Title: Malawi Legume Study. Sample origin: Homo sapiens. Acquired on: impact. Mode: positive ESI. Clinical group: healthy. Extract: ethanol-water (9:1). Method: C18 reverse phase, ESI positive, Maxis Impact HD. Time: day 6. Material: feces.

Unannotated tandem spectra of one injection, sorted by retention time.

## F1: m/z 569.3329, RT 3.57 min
MZ	Int. [%]
133.086	100
89.062	77
177.112	22
87.048	10
239.145	9
199.096	8
437.238	8
221.133	8
327.199	8
95.050	7
155.069	7
175.090	7
459.280	7
113.057	6
349.179	6
415.254	6
305.161	5
503.300	5
155.100	5
251.076	5
131.067	5
265.128	4
137.059	4
419.229	4

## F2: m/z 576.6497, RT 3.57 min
MZ	Int. [%]
576.647	100
574.975	50
574.638	48
89.061	31
133.085	29
177.112	17
569.316	14
481.262	10
87.046	8
525.283	8
393.209	7
305.156	7
349.178	7
131.071	7
251.078	6
99.046	6
371.222	5
217.105	5
233.070	5
437.229	4
207.055	4
243.122	4
287.144	4
569.984	4
107.072	4
173.079	4
181.086	4
565.292	3
419.231	3
243.148	3
482.275	3
90.063	3
125.059	3
483.237	3
570.688	3
145.021	3

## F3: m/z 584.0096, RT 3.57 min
MZ	Int. [%]
133.086	100
89.061	67
177.111	34
87.046	21
481.263	16
581.977	14
305.152	13
221.135	10
437.233	10
349.184	10
415.245	9
569.319	9
99.048	8
117.092	8
277.095	8
393.202	8
113.060	7
175.094	7
283.173	7
459.280	7
503.295	7
233.068	7
331.168	7
134.087	6
239.147	6
551.306	6
199.097	6
371.229	6
525.295	6
577.006	6
299.154	6
189.041	5
567.286	5
391.192	5
547.333	5
347.165	4

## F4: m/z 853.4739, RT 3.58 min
MZ	Int. [%]
853.476	100
133.086	29
850.981	18
850.465	16
89.062	14
177.114	13
851.482	10
175.093	7
558.819	5
798.490	5
197.113	5
251.076	4
375.210	4
404.242	4
95.053	4
442.441	4
455.451	4
114.062	4
727.416	4
225.100	3
735.969	3
842.956	3
463.256	3
577.295	3
763.237	3
138.062	3
157.077	3
449.663	3
601.670	3
80.058	3
756.863	3
801.484	3
843.485	3
265.164	3
525.300	3
639.902	3

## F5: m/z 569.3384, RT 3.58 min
MZ	Int. [%]
133.085	100
89.061	74
177.112	30
87.046	22
221.142	12
134.090	11
283.174	10
239.148	9
415.252	8
131.069	8
195.119	7
503.304	7
113.060	7
459.277	7
107.069	6
90.065	6
199.123	6
243.125	6
111.045	6
327.203	6
201.113	5
371.226	5
525.290	5
265.166	5
419.228	5
151.094	5
261.132	4

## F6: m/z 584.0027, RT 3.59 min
MZ	Int. [%]
89.061	100
133.086	71
177.111	44
233.068	14
525.289	14
371.222	13
87.046	11
437.229	11
481.263	11
221.135	10
393.211	10
131.072	10
90.064	9
503.308	8
111.042	8
283.175	8
305.155	8
570.319	8
569.306	7
243.117	7
251.073	7
265.165	7
107.073	7
581.994	6
341.169	6
343.199	6
349.189	6
320.181	6
438.229	6
316.180	6
488.745	6
175.093	5
415.262	5
207.049	5
277.093	5
419.235	5

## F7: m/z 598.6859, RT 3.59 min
MZ	Int. [%]
89.061	100
133.086	69
177.112	31
87.047	18
221.137	15
437.236	13
581.963	13
481.250	13
233.066	12
95.050	12
371.229	11
569.320	11
596.964	10
415.258	10
576.648	9
576.981	9
131.073	9
349.186	9
113.061	8
207.056	8
596.661	8
216.085	7
277.093	7
247.122	7
321.119	7
398.247	7
525.287	6
251.076	6
239.148	6
577.318	6
103.078	6
459.284	6
199.094	6
117.093	6
163.024	6
582.301	6

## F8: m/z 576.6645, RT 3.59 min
MZ	Int. [%]
89.062	100
133.085	92
177.111	45
574.643	38
481.259	34
574.965	29
525.287	24
221.133	18
569.317	16
239.148	14
393.200	14
305.158	13
349.178	12
87.048	12
210.116	12
283.174	10
571.322	10
482.274	10
575.067	10
353.221	10
526.303	10
415.258	9
503.298	8
459.276	8
145.016	7
251.079	7
380.198	7
107.069	7
144.076	7
277.095	7
270.153	7
437.250	7
464.283	7
479.250	7
153.055	7
331.168	7

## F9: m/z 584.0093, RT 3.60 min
MZ	Int. [%]
133.085	100
89.061	99
177.111	37
87.046	16
481.258	9
111.044	9
459.279	9
131.073	8
221.135	7
525.286	7
415.253	7
327.198	7
581.976	7
134.092	7
90.065	7
155.069	6
199.092	6
239.145	6
283.176	6
265.162	6
201.111	6
243.123	5
393.205	5
503.306	5
547.336	5
195.124	5
175.097	5
569.319	5
178.114	5
371.215	5
287.147	5
251.078	5
166.090	4
437.238	4
99.045	4

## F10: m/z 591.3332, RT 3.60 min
MZ	Int. [%]
133.086	100
589.653	74
589.316	73
89.061	43
393.211	31
177.111	24
207.054	22
343.165	21
481.250	17
525.291	16
584.674	16
221.136	15
569.312	15
305.157	15
261.127	15
87.046	13
415.247	13
437.229	13
283.169	12
371.227	12
375.196	12
239.148	10
131.070	10
482.271	10
419.225	10
344.154	9
151.101	9
210.114	9
287.147	9
409.186	9
583.990	8
155.067	8
444.727	8
240.154	8
349.184	8
175.093	8

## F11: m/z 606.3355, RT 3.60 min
MZ	Int. [%]
606.330	100
603.991	85
604.326	64
604.660	32
133.086	28
89.062	16
481.264	11
349.181	10
598.667	10
599.001	9
177.108	9
437.238	8
525.289	8
207.052	6
233.067	6
570.323	6
569.306	5
393.203	5
589.328	5
394.201	4
482.270	4
287.155	4
526.278	4
87.047	4
239.152	4
163.025	4
604.257	3

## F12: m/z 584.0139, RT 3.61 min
MZ	Int. [%]
89.061	100
133.086	81
177.111	70
87.045	18
175.098	16
415.258	15
243.121	11
371.234	11
239.144	10
221.137	10
283.175	9
393.207	9
309.194	9
503.307	9
582.318	8
459.279	7
131.069	7
265.169	7
327.199	7
113.061	7
178.113	6
251.073	6
219.120	6
353.223	6
155.072	5
305.160	5
569.326	5
134.090	5
107.074	5
151.094	5
331.169	5
547.333	5
95.050	4
157.087	4
124.079	4
195.121	4

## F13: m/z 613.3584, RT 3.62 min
MZ	Int. [%]
133.085	100
89.062	72
177.110	45
87.047	19
283.169	16
611.337	16
221.138	13
507.275	13
481.263	13
611.651	12
525.285	12
591.318	11
371.228	10
570.317	10
596.977	9
178.112	8
305.154	7
188.109	7
155.065	7
233.067	7
419.224	7
166.091	7
589.332	6
415.256	6
463.252	6
119.050	6
437.215	6
349.182	6
569.306	6
321.119	5
365.153	5
327.207	5
593.051	5
595.342	5
596.632	5
592.328	5

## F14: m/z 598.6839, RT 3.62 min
MZ	Int. [%]
133.085	100
89.061	93
177.110	27
87.046	16
166.089	10
525.294	9
134.089	9
459.282	9
155.070	9
131.071	9
591.354	9
221.137	9
481.267	8
90.066	7
305.152	7
503.307	7
331.173	7
555.292	6
239.147	6
349.163	6
415.253	6
219.117	6
287.149	5
569.305	5
438.232	5
547.338	5
113.058	5
327.192	5
463.258	5
595.309	5
89.040	5
249.142	4
597.062	4
102.069	4
107.051	4
175.099	4

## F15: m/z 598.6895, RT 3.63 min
MZ	Int. [%]
133.085	100
89.061	75
177.110	49
87.045	14
221.138	14
327.198	12
175.094	11
239.148	9
131.071	8
459.276	8
503.301	7
569.313	7
283.171	7
178.115	7
547.341	7
111.045	7
113.062	7
195.121	7
102.069	6
219.798	6
371.228	6
254.141	5
137.057	5
223.125	5
263.147	5
595.315	5
210.115	4
287.152	4
372.227	4
90.066	4
135.076	4
155.067	4
107.073	4
155.099	4
243.123	4
276.158	4

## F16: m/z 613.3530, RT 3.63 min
MZ	Int. [%]
133.084	100
89.062	95
177.111	69
87.047	22
437.237	17
613.348	16
570.319	16
525.290	15
547.327	15
569.325	15
611.334	13
221.136	12
611.666	12
349.183	12
155.067	12
371.225	11
481.260	11
173.075	11
239.147	11
299.181	10
195.116	10
331.179	10
393.208	10
459.275	10
111.043	10
207.052	10
598.660	10
199.126	9
90.067	9
131.065	9
327.195	9
551.303	9
600.845	8
137.063	8
199.090	8
287.150	7

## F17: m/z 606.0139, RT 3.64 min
MZ	Int. [%]
133.085	100
89.061	79
603.984	72
604.333	59
177.113	49
117.094	22
481.261	20
569.309	18
604.241	18
598.347	17
525.277	17
393.202	16
217.101	16
526.297	16
131.068	15
426.890	14
463.249	14
482.268	14
135.074	13
344.107	13
371.168	13
415.250	13
91.048	13
487.256	13
262.070	12
305.155	12
596.915	12
283.168	12
437.247	12
528.869	12
189.042	12
196.084	11
349.169	11
527.861	11

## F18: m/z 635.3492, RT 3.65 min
MZ	Int. [%]
635.349	100
633.337	52
633.676	47
133.085	24
628.351	15
87.045	12
89.062	11
251.075	10
525.286	9
569.312	7
481.261	7
628.023	7
633.276	6
233.063	6
615.275	6
217.106	6
393.208	6
549.002	5
628.692	5
207.052	5
324.126	5
439.250	5
427.009	5
177.115	5
107.071	4
151.021	4
632.002	4
633.413	4
568.065	4
599.008	4
567.296	4
633.226	4
453.202	4
629.063	4
397.731	4
626.230	4

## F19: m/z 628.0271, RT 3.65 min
MZ	Int. [%]
133.085	100
89.061	92
87.046	46
177.105	39
107.069	21
90.063	20
437.246	20
287.143	19
569.313	19
525.289	19
261.126	16
277.093	16
626.338	16
371.226	14
467.242	13
611.314	13
395.901	13
626.018	13
203.084	12
233.072	12
517.955	12
393.215	11
481.259	11
285.106	11
469.656	11
613.331	11
621.020	11
183.102	11
599.796	11
375.201	10
99.042	10
499.959	10
523.949	10
526.280	10
605.815	10
615.304	10

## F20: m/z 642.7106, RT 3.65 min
MZ	Int. [%]
89.062	100
133.086	86
625.990	38
177.110	33
251.078	32
641.023	24
207.052	23
621.009	21
640.670	21
620.659	20
525.297	17
626.658	17
283.174	15
569.316	14
393.207	14
155.098	13
570.293	13
526.302	13
131.072	13
135.099	13
221.135	13
463.260	13
639.674	13
155.068	12
87.048	12
90.065	12
371.219	12
189.037	11
349.187	11
415.247	11
526.266	11
392.192	11
623.977	11
251.045	11
621.331	11
375.198	10

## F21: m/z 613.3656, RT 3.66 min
MZ	Int. [%]
133.086	100
89.061	85
177.110	54
87.047	20
569.308	13
131.071	12
371.224	11
415.251	10
134.086	9
163.027	8
437.232	8
195.119	8
610.601	8
283.178	7
547.328	7
343.194	7
463.256	7
327.194	7
459.279	7
175.097	7
221.134	6
594.515	6
331.182	6
611.328	6
239.148	6
419.218	6
375.206	6
611.831	6
252.121	6
232.130	5
483.079	5
572.067	5
596.636	5
237.134	5
305.151	5
331.852	5

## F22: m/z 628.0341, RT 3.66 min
MZ	Int. [%]
89.061	100
133.085	53
177.110	28
569.315	14
481.260	14
221.139	13
415.251	11
239.144	11
503.302	9
111.041	9
277.088	9
87.045	8
437.231	8
134.087	8
90.064	8
175.096	8
95.049	7
305.153	7
251.087	7
375.196	7
287.150	7
481.223	7
99.047	6
107.072	6
358.186	6
628.040	6
524.458	6
371.228	6
446.258	6
225.111	5
139.079	5
222.137	5
178.121	5
525.285	5
349.179	5
353.184	5

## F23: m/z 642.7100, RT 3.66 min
MZ	Int. [%]
89.061	100
133.086	98
283.178	33
641.008	24
134.090	23
177.111	20
131.068	18
525.287	18
640.666	17
415.250	17
393.212	16
87.045	16
233.070	14
163.031	13
187.110	13
166.089	13
246.091	13
327.201	13
613.334	13
629.276	13
626.673	12
337.188	12
195.125	12
570.935	12
613.698	12
620.701	12
623.585	12
437.242	11
277.091	11
481.237	11
351.845	11
538.758	10
189.047	10
207.051	10
328.870	10
415.711	10

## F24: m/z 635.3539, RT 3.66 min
MZ	Int. [%]
635.347	100
89.061	66
633.682	52
633.346	49
133.085	23
525.288	14
177.109	14
623.324	13
569.308	13
623.087	12
251.075	12
305.157	11
437.245	11
349.183	10
371.222	10
613.345	10
628.030	10
124.082	10
178.113	10
261.133	9
233.072	9
221.115	9
299.151	9
526.268	9
111.035	8
375.208	8
207.055	8
277.100	8
83.012	8
243.122	8
131.070	8
160.094	8
252.083	8
628.357	8
503.300	7
602.644	7

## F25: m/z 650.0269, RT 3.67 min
MZ	Int. [%]
650.023	100
648.014	63
648.353	51
133.084	28
89.061	23
643.040	13
177.107	13
207.052	11
525.281	10
295.105	9
387.204	9
381.193	8
613.349	7
619.110	7
138.054	7
437.236	7
481.259	7
565.271	7
157.090	7
375.211	7
605.316	7
643.718	6
79.974	5
174.074	5
341.176	5
634.337	5
634.471	5
641.044	5
640.620	5
642.700	5
155.071	5
441.272	5
526.288	5
639.568	5

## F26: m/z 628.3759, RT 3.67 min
MZ	Int. [%]
133.086	100
89.061	58
177.112	42
221.139	16
87.045	14
415.252	11
371.227	9
569.309	9
265.165	8
331.177	8
625.026	8
459.282	7
188.106	7
199.127	7
155.068	7
131.071	7
134.090	7
175.099	7
327.201	7
375.206	7
452.262	7
613.342	7
419.218	6
624.015	6
239.147	6
597.700	6
225.077	6
525.294	6
486.298	5
331.201	5
458.745	5
481.258	5
551.303	5
621.052	5
251.080	5
318.176	5

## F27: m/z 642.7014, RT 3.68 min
MZ	Int. [%]
89.062	100
133.086	99
569.322	31
251.074	22
87.045	20
642.705	18
177.111	16
628.589	16
481.252	15
641.104	15
640.334	15
263.155	14
640.191	14
227.100	14
371.225	14
613.326	13
207.056	13
195.117	13
131.070	12
527.257	12
342.068	12
525.291	12
641.014	11
327.193	11
526.254	11
634.036	11
639.343	11
134.093	11
620.699	11
127.071	11
513.086	11
632.339	11
139.082	10
314.022	10
519.501	10
244.150	10

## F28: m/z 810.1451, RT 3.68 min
MZ	Int. [%]
133.085	100
89.062	74
177.107	33
371.228	25
265.164	24
221.132	22
283.172	18
207.069	16
175.096	15
375.213	15
219.123	14
525.287	14
613.340	13
415.250	13
313.167	13
284.163	12
661.823	12
233.069	11
353.226	11
807.452	10
251.071	10
569.293	10
663.673	10
775.520	10
603.973	10
327.196	10
598.133	10
99.048	9
307.016	9
378.217	9
456.129	9
508.311	9
570.312	9
372.230	9
587.477	9
674.170	9

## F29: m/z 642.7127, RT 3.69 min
MZ	Int. [%]
133.085	100
89.062	96
177.114	44
221.139	29
525.287	23
641.125	20
87.047	17
640.081	17
251.075	16
639.834	15
137.058	15
481.259	13
327.197	13
503.308	13
629.852	13
613.350	12
155.070	11
166.089	11
306.154	11
547.334	11
640.270	10
419.227	10
113.060	10
243.121	10
437.243	10
277.083	10
283.174	10
393.212	10
595.328	10
595.569	10
622.016	10
371.216	9
459.272	9
583.410	9
243.148	9
349.166	9

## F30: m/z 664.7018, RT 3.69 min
MZ	Int. [%]
664.700	100
662.688	93
663.021	61
89.062	44
133.085	39
569.305	24
622.028	19
251.075	18
207.047	17
87.044	16
481.260	15
657.359	15
552.927	13
265.140	12
283.205	11
460.992	11
585.197	11
188.103	11
259.088	11
335.088	11
525.283	10
658.706	10
354.922	10
622.395	10
657.698	10
177.114	10
529.229	9
177.059	9
360.180	9
573.932	9
393.198	9
536.794	9
566.757	9
652.508	9
655.092	9
283.171	8
